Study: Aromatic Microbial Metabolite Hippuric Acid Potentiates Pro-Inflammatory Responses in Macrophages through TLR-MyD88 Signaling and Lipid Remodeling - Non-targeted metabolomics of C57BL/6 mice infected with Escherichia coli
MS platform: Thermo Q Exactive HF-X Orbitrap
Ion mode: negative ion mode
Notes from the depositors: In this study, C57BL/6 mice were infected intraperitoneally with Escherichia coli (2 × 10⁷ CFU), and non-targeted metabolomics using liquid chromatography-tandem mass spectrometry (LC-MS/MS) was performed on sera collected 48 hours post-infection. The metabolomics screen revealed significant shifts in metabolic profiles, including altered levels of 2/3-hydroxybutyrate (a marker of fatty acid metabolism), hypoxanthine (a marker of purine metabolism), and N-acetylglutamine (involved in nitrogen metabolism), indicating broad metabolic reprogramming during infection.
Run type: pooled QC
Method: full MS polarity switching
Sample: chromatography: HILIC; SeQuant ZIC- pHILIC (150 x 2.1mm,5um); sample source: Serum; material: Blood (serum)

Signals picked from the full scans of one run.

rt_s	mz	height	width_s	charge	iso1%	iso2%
1063	214.9368	1.3e6	59	-	-	-
1064	86.9747	2.1e6	10	-	-	-
1064	234.9359	1.2e6	27	-	-	-
1065	191.0198	2.1e6	7	-	-	-
1065	94.9930	8.1e5	9	-	-	-
1066	138.0196	2.7e6	10	-	-	-
1066	91.0221	2.2e6	14	-	-	-
1066	116.9285	2.1e6	15	-	-	-
1066	76.9700	2.7e5	88	-	-	-
1068	196.9387	3.5e6	17	-	-	-
1069	86.9747	2.1e6	8	-	-	-
1069	94.9930	8.8e5	5	-	-	-
1070	116.9285	2.2e6	6	-	-	-
1070	352.8594	4.1e5	119	-	-	-
1070	74.9938	3.5e5	153	-	-	-
1071	143.1077	1.7e6	13	-	-	-
1071	101.0608	1.2e6	13	-	-	-
1071	87.0451	8.8e5	19	-	-	-
1071	334.8489	4.1e5	119	-	-	-
1072	94.9930	8.6e5	5	-	-	-
1073	84.0091	3.4e6	17	-	-	-
1073	191.0198	2.2e6	13	-	-	-
1073	256.8715	3.5e5	115	-	-	-
1074	234.9236	2.2e6	13	-	-	-
1074	272.8878	3.8e5	119	-	-	-
1077	87.0451	9.3e5	9	-	-	-
1078	138.0196	2.5e6	6	-	-	-
1079	86.9747	1.9e6	13	-	-	-
1079	96.9697	9.5e5	28	-	-	-
1080	196.9388	2.8e6	10	-	-	-
1081	219.1755	2.8e6	9	-	-	-
1081	115.0764	1.3e6	15	-	-	-
1082	214.9368	1.4e6	38	-	-	-
1084	84.0091	3.3e6	8	-	-	-
1084	572.8253	2.5e5	109	-	-	-
1085	94.9930	9.6e5	19	-	-	-
1086	138.0197	2.5e6	8	-	-	-
1086	91.0221	2.2e6	43	-	-	-
1086	157.1233	1.3e6	36	-	-	-
1086	101.0608	1.2e6	13	-	-	-
1088	174.9527	5.9e5	35	-	-	-
1090	234.9236	2.3e6	33	-	-	-
1090	196.8949	2.9e5	121	-	-	-
1091	78.9591	1.2e6	7	-	-	-
1093	86.9747	2.1e6	11	-	-	-
1094	143.1077	1.7e6	10	-	-	-
1094	234.9359	1.4e6	28	-	-	-
1094	121.0294	1.2e6	5	-	-	-
1095	138.0196	2.6e6	28	-	-	-
1096	101.0608	1.2e6	26	-	-	-
1097	234.9359	1.5e6	6	-	-	-
1097	166.0543	9.4e5	123	-	-	-
1097	175.9599	8.0e5	143	-	-	-
1098	358.9067	3.1e5	100	-	-	-
1098	248.8870	3.0e5	142	-	-	-
1099	115.0764	1.2e6	15	-	-	-
1099	96.9697	9.3e5	43	-	-	-
1099	276.8804	2.2e5	114	-	-	-
1099	570.8364	2.1e5	118	-	-	-
1101	191.0198	2.2e6	26	-	-	-
1101	143.1077	1.5e6	6	-	-	-
1101	249.8849	2.7e5	140	-	-	-
1102	572.8127	2.0e5	119	-	-	-
1103	78.9591	1.2e6	22	-	-	-
1105	174.9526	5.8e5	23	-	-	-
1106	234.9359	1.5e6	7	-	-	-
1106	392.8773	1.5e6	99	-	-	-
1106	216.9254	1.0e6	109	-	-	-
1106	374.8669	4.5e5	93	-	-	-
1106	351.9243	3.0e5	106	-	-	-
1106	414.8591	3.0e5	129	-	-	-
1107	84.0091	3.0e6	8	-	-	-
1107	87.0451	8.4e5	6	-	-	-
1107	726.7935	2.4e5	67	-	-	-
1107	550.8308	2.4e5	81	-	-	-
1109	86.9747	2.0e6	8	-	-	-
1109	115.0764	1.2e6	7	-	-	-
1109	94.9929	1.1e6	23	-	-	-
1109	94.9903	6.3e5	36	-	-	-
1109	73.0295	5.4e5	54	-	-	-
1110	219.1755	3.3e6	33	-	-	-
1113	166.0543	9.2e5	15	-	-	-
1113	174.9525	6.4e5	31	-	-	-
1113	89.0244	5.5e5	76	-	-	-
1115	548.8548	3.5e5	90	-	-	-
1115	352.9250	2.9e5	111	-	-	-
1116	86.9747	2.1e6	5	1	2	-
1116	406.8406	2.6e5	100	-	-	-
1118	94.9930	1.2e6	9	-	-	-
1118	78.9591	1.2e6	7	-	-	-
1119	196.9387	2.3e6	7	-	-	-
1119	526.8852	1.4e6	97	-	-	-
1120	396.8609	3.0e5	129	-	-	-
1121	86.9747	2.0e6	10	-	-	-
1121	91.0221	2.0e6	16	-	-	-
1121	87.0451	7.5e5	5	-	-	-
1122	121.0295	1.3e6	14	-	-	-
1122	101.0608	1.1e6	9	-	-	-
1123	234.9236	2.0e6	14	-	-	-
1123	157.1234	1.3e6	9	-	-	-
